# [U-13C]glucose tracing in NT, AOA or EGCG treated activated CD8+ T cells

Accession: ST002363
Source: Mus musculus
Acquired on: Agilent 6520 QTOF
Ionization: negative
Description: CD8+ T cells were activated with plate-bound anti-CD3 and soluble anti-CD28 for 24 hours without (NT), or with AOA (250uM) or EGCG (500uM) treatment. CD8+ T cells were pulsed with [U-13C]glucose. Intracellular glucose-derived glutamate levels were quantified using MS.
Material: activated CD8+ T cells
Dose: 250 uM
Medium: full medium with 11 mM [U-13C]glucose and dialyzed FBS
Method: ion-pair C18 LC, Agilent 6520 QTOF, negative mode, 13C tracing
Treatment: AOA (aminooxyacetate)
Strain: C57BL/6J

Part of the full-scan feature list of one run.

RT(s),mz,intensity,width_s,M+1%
225,167.015,1.2e3,6,-
226,194.994,2.9e3,2,-
226,295.026,2.8e3,2,-
226,189.051,2.4e3,2,-
226,190.060,1.9e3,5,-
226,463.019,1.9e3,12,-
226,433.013,1.8e3,3,-
226,261.079,1.7e3,2,-
226,467.014,1.6e3,6,-
226,429.013,1.6e3,7,-
226,483.021,1.5e3,6,-
226,475.015,1.4e3,9,-
226,261.004,1.3e3,4,-
226,431.014,2.2e3,11,-
226,455.015,2.0e3,10,-
226,181.005,1.8e3,3,-
226,347.007,1.7e3,5,-
226,473.013,1.6e3,12,-
226,231.012,1.5e3,3,-
226,159.014,1.3e3,2,-
226,601.020,1.3e3,6,-
226,541.019,1.3e3,3,-
226,309.003,2.5e3,18,-
226,213.007,1.9e3,7,-
226,190.065,1.8e3,7,-
226,265.005,1.8e3,9,-
226,313.008,1.8e3,2,-
226,505.016,1.6e3,14,-
226,511.015,1.4e3,3,-
226,246.066,4.1e3,5,-
226,205.047,2.9e3,4,-
226,355.012,2.6e3,7,-
226,445.016,1.8e3,7,-
226,315.006,1.7e3,2,-
226,465.019,1.7e3,10,-
226,501.022,1.5e3,13,-
226,164.012,1.4e3,16,-
226,585.022,1.1e3,18,-
227,379.007,2.0e3,11,-
227,327.007,1.8e3,11,-
